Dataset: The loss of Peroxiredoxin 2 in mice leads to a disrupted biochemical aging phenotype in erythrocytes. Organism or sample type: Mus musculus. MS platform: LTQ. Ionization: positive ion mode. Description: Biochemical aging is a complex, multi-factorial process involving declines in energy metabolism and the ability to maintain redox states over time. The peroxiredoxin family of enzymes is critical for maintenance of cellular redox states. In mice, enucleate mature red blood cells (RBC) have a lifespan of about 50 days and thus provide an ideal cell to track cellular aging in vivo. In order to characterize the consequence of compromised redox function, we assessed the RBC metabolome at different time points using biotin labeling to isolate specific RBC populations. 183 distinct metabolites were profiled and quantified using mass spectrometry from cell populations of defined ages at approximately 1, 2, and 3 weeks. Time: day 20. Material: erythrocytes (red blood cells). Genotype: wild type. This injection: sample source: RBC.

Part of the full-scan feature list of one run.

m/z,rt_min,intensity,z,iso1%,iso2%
453.4,3.51,1.5e4,-,-,-
470.0,3.51,1.1e4,-,-,-
335.2,3.51,4.0e4,-,-,-
165.0,3.51,3.6e4,-,-,-
652.3,3.51,2.6e4,1,33,-
141.2,3.51,2.1e4,-,-,-
229.1,3.52,5.7e4,-,-,-
164.0,3.52,5.1e4,-,-,-
104.2,3.52,5.1e4,-,-,-
273.2,3.52,4.2e4,-,-,-
411.7,3.52,4.0e4,1,39,-
245.1,3.52,3.8e4,-,-,-
810.9,3.52,3.7e4,-,-,-
177.0,3.52,3.3e4,-,-,-
178.1,3.52,3.3e4,-,-,-
261.1,3.52,2.8e4,-,-,-
271.1,3.52,2.1e4,-,-,-
259.2,3.52,2.0e4,-,-,-
230.1,3.52,1.8e4,-,-,-
343.0,3.52,1.7e4,-,-,-
433.4,3.52,1.5e4,-,-,-
657.5,3.52,1.5e4,-,-,-
277.1,3.52,1.4e4,-,-,-
305.2,3.52,1.4e4,-,-,-
250.1,3.52,1.2e4,-,-,-
175.0,3.53,4.3e4,-,-,-
251.1,3.53,2.1e4,-,-,-
342.1,3.53,1.9e4,-,-,-
370.1,3.53,1.3e4,-,-,-
390.4,3.53,1.9e4,-,-,-
298.0,3.54,2.8e4,-,-,-
308.3,3.54,2.0e4,-,-,-
291.2,3.54,1.3e4,-,-,-
581.1,3.55,5.3e4,-,-,-
241.0,3.55,4.7e4,-,-,-
220.1,3.55,3.8e4,-,-,-
611.0,3.55,2.9e4,1,60,-
429.3,3.55,2.2e4,-,-,-
317.0,3.55,2.1e4,-,-,-
228.0,3.55,1.8e4,-,-,-
